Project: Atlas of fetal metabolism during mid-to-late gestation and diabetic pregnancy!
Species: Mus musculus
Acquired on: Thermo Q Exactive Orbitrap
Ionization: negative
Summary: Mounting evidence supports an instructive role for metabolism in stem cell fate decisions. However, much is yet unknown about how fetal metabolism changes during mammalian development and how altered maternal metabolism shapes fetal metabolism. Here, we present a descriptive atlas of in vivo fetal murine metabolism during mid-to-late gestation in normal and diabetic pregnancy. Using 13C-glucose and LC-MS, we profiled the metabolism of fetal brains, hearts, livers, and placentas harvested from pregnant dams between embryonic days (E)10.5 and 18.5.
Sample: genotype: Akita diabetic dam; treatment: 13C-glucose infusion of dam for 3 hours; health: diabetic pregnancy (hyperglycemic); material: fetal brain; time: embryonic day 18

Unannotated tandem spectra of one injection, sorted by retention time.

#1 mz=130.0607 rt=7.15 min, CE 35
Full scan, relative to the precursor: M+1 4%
Mass	rel_int
88.0389	100
128.0338	4

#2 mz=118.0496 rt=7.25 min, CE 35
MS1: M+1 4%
Mass	rel_int
59.0125	24
71.0125	8
72.0077	95
74.0233	100
89.0415	8
118.0496	38

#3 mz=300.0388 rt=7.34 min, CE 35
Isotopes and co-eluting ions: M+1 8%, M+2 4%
Mass	rel_int
71.0124	3
79.9558	5
115.0023	17
124.0059	100
175.0235	25

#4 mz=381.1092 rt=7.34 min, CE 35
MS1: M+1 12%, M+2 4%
Mass	rel_int
79.9558	4
124.0059	100

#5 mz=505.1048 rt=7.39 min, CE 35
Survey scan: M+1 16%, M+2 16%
Mass	rel_int
124.0059	100

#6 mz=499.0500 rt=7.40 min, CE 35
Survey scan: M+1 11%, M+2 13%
Mass	rel_int
124.0060	100

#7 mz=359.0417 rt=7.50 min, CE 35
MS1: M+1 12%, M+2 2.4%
Mass	rel_int
83.0123	13
85.0281	4
95.0124	20
111.0075	6
113.0229	5
115.0023	8
139.0022	23
139.0185	5
157.0130	7
175.0236	15
201.0200	100
219.0309	4
359.0428	4

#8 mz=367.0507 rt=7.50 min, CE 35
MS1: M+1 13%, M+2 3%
Mass	rel_int
57.0332	8
59.0125	6
71.0124	21
83.0124	4
85.0281	7
87.0073	69
89.0230	5
101.0229	15
111.0074	6
115.0023	69
129.0179	18
147.0286	7
175.0235	100

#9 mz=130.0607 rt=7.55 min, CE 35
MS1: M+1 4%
Mass	rel_int
88.0390	100
113.0343	6
114.0183	9

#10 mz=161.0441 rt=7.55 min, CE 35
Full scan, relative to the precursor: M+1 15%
Mass	rel_int
58.0366	5
59.0124	4
59.0398	5
71.0125	6
79.9557	3
85.0280	3
94.9795	6
100.0470	7
101.0227	3
101.0502	13
103.0024	6
103.0297	4
124.0060	100
152.9700	17

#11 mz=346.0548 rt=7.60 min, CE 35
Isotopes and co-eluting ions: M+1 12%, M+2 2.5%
Mass	rel_int
78.9576	100
96.9681	34
134.0458	14
150.9790	5
346.0550	4

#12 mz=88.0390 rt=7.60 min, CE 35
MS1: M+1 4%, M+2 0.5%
Mass	rel_int
59.0125	1
69.9477	1
71.0125	1
83.0223	1
88.0390	100

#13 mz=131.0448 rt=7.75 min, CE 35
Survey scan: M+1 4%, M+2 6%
Mass	rel_int
55.9401	29
64.9436	27
68.9942	28
90.9700	38
107.0348	38
115.0019	49
115.0409	55
116.0243	100

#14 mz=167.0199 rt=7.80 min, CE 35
Mass	rel_int
60.0434	3
68.9943	100
74.0226	6
78.9576	29
79.9559	46
80.9637	30
81.9520	7
82.9597	4
89.0418	4
100.0393	8
104.0606	3
124.0065	11
137.0094	14
167.0205	12

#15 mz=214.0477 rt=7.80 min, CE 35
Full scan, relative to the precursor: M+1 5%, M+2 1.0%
Mass	rel_int
78.9576	63
140.0104	100
152.9946	25
214.0478	38

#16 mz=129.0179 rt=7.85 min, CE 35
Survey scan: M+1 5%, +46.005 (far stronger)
Mass	rel_int
57.0332	24
58.0284	7
58.9925	42
67.0175	58
68.9943	35
83.0123	10
85.0280	14
88.0390	100
111.0072	5
129.0173	8

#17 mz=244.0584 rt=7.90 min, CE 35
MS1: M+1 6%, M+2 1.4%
Mass	rel_int
60.9917	61
78.9576	100
95.9603	29
96.9682	70
122.9838	24
152.0106	19

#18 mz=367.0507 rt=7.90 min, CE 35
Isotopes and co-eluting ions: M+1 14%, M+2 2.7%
Mass	rel_int
57.0332	15
59.0124	6
71.0124	21
75.0074	3
83.0124	8
85.0280	9
87.0073	100
89.0230	10
101.0230	32
111.0073	9
115.0023	34
129.0179	24
147.0286	11
174.0393	5
175.0236	44
191.0182	4

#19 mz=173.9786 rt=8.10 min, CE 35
Mass	rel_int
58.0284	20
59.0125	13
71.0124	7
88.0390	100
96.9915	4
112.0390	6
114.0183	17
115.0023	16
130.0495	24
156.0289	4

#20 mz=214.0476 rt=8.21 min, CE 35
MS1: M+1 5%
Mass	rel_int
78.9576	60
140.0104	100
152.9946	24
214.0477	37

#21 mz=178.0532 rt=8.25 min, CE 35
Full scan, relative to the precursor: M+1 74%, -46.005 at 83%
Mass	rel_int
59.0124	62
71.0124	100
78.0671	35
87.0074	53
89.0230	51
90.0457	80
90.9223	53
91.0500	31
108.9327	69

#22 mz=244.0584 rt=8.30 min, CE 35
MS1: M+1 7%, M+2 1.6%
Mass	rel_int
60.9917	61
78.9576	100
95.9603	29
96.9681	73
122.9839	25
138.9788	3
152.0105	21

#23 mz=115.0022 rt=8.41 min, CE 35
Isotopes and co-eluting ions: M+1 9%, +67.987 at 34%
Mass	rel_int
59.0122	3
61.0167	3
68.9943	11
70.0558	10
71.0124	100
71.0488	5
72.0158	9
74.0232	10
115.0021	5

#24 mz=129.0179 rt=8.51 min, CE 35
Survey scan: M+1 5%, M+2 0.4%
Mass	rel_int
71.0124	12
88.0390	100
114.0183	8
115.0023	28

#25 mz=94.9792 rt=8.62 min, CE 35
Mass	rel_int
76.9686	100
94.9791	54

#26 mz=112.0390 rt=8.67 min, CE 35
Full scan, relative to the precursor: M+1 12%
Mass	rel_int
68.0491	100
68.9942	9
84.0150	3
84.0441	29

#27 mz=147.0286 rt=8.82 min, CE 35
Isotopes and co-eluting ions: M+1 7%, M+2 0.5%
Mass	rel_int
57.0332	8
59.0124	12
71.0125	4
75.0074	6
85.0281	28
87.0073	3
101.0230	19
103.0385	23
111.0072	3
129.0179	100
130.0214	5
147.0285	30

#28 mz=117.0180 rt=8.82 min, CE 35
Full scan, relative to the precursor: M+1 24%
Mass	rel_int
60.9917	3
73.0281	100
74.0313	9
99.0073	9
117.0179	24

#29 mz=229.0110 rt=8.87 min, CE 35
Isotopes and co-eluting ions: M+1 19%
Mass	rel_int
71.0124	3
78.9576	50
96.9681	100
113.0708	3
138.9787	16

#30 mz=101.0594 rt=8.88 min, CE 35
Mass	rel_int
57.0332	42
59.0124	100
59.0238	13
59.0488	6
60.0077	62
72.0076	6
73.0284	4

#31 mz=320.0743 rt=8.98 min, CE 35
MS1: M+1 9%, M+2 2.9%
Mass	rel_int
78.9576	100
96.9681	53
110.0347	4
138.9787	7
140.0105	11
142.0150	4
150.9790	3
187.0411	7
204.0547	5
205.0515	24
206.0555	5

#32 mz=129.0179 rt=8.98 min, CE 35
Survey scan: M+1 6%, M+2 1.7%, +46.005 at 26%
Mass	rel_int
71.0128	13
87.0441	13
88.0389	100
114.0189	12
115.0023	27

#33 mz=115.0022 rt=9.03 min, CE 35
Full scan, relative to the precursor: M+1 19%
Mass	rel_int
68.9943	5
71.0124	100
71.0488	6
72.0158	6
115.0026	13

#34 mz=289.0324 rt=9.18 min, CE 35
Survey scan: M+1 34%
Mass	rel_int
78.9576	19
87.0073	5
96.9682	100
138.9787	5
199.0002	5

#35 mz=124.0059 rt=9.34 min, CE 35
Mass	rel_int
78.9575	1
79.9559	36
117.0362	1
124.0060	100

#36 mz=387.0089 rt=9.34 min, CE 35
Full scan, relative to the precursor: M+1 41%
Mass	rel_int
78.9576	14
96.9682	100
138.9788	5
199.0002	18
289.0325	11

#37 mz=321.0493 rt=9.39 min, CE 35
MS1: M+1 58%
Mass	rel_int
71.0127	10
78.9576	27
96.9682	100
138.9792	6
187.0406	15
204.0562	4
205.0516	55
229.0117	7
230.0143	5

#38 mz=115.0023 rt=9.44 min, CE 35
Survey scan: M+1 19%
Mass	rel_int
68.9942	6
71.0124	100
71.0489	4
72.0156	8
115.0026	12

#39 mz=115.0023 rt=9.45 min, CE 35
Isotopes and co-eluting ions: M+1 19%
Mass	rel_int
54.0493	8
59.0122	8
60.9917	87
71.0124	12
72.0076	20
72.0159	17
72.9681	44
73.0192	14
73.0280	100
73.8793	10
74.0231	18
74.9922	22
78.8754	8
91.0815	9

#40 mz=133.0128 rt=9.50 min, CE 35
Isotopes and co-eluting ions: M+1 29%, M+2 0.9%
Mass	rel_int
71.0124	45
72.0158	5
72.9917	10
89.0229	8
115.0023	100
116.0057	17
133.0128	39
